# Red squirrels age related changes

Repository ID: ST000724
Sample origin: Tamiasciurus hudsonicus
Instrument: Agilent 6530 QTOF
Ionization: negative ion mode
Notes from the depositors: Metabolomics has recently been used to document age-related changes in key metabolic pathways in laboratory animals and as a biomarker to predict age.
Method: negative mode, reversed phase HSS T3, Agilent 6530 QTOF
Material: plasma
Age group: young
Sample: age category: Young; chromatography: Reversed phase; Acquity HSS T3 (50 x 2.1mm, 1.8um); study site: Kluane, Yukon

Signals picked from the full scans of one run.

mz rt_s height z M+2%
357.890 328 1.4e3 - -
225.010 328 1.4e3 - -
262.982 328 1.2e3 - -
131.071 329 3.8e3 - -
203.091 332 1.5e3 - -
203.093 332 1.6e3 - -
163.040 333 2.1e3 - -
242.944 335 1.2e3 - -
363.144 338 1.6e3 - -
197.022 338 1.2e3 - -
59.015 339 2.2e3 - -
189.029 339 2.0e3 - -
199.059 340 4.7e3 1 -
159.066 341 1.3e3 - -
260.054 346 1.2e3 - -
242.944 346 1.2e3 - -
151.039 348 2.4e3 - -
219.123 348 1.3e3 - -
250.072 350 5.4e3 1 -
363.108 352 1.1e3 - -
181.048 353 1.2e3 - -
233.007 353 2.9e3 1 -
121.029 354 3.4e3 - -
290.890 354 1.2e3 - -
222.978 354 1.6e3 - -
188.092 357 2.0e3 - -
215.033 357 1.1e3 - -
361.097 358 1.8e3 - -
173.082 358 1.2e3 - -
161.045 359 1.9e3 - -
179.055 361 1.4e3 - -
207.930 365 1.3e3 - -
207.836 366 2.4e3 - -
170.081 367 1.6e3 - -
140.986 368 3.8e3 - -
197.026 369 1.2e3 - -
164.929 372 1.8e3 - -
457.153 372 1.5e3 - -
190.928 374 1.5e3 - -
131.071 380 6.9e3 1 -
242.944 383 1.4e3 - -
207.050 386 1.6e3 - -
135.044 386 1.5e3 - -
231.077 387 4.2e3 1 -
362.132 390 4.5e3 1 -
397.106 390 3.7e3 1 37
429.117 390 2.7e3 1 -
419.088 390 1.1e3 1 51
203.093 392 1.3e3 - -
199.057 393 1.4e3 - -
317.078 396 1.7e3 - -
190.050 396 1.2e3 - -
255.822 398 2.5e3 - -
257.819 399 2.6e3 - -
233.042 401 3.1e3 - -
223.015 401 1.3e3 - -
413.121 404 3.5e3 1 -
283.134 405 4.9e3 1 -
381.111 405 4.5e3 1 37
403.093 405 1.9e3 - -
239.143 405 1.5e3 - -
283.083 410 1.9e3 - -
164.926 410 1.6e3 - -
131.071 412 2.4e3 - -
197.022 414 1.1e3 - -
172.098 419 3.9e3 1 -
178.977 421 2.4e3 - -
163.039 423 2.2e3 - -
163.041 424 2.0e3 - -
423.202 430 1.2e3 1 -
413.173 431 1.8e3 - -
199.008 431 4.8e3 1 -
102.957 431 1.9e3 - -
143.071 432 3.9e3 - -
207.050 435 1.3e3 - -
207.052 435 1.4e3 - -
211.060 436 1.4e3 - -
240.085 441 2.4e3 - -
242.943 449 1.5e3 - -
363.139 450 1.7e3 - -
199.009 450 1.3e3 - -
179.043 451 1.6e3 - -
342.148 451 1.2e3 - -
403.093 453 2.6e3 1 40
435.102 453 1.2e3 - -
413.121 454 5.9e3 1 -
204.066 454 5.7e3 - -
425.077 454 1.3e3 - -
205.066 454 1.4e3 - -
250.009 458 1.1e3 - -
222.990 459 1.8e3 - -
233.020 460 1.4e3 - -
375.131 465 1.7e3 - -
411.108 465 1.6e3 - -
197.022 465 1.1e3 - -
248.961 465 1.1e3 - -
421.137 465 3.1e3 1 -
242.943 465 1.4e3 - -
207.930 468 1.2e3 - -
181.016 468 1.2e3 - -
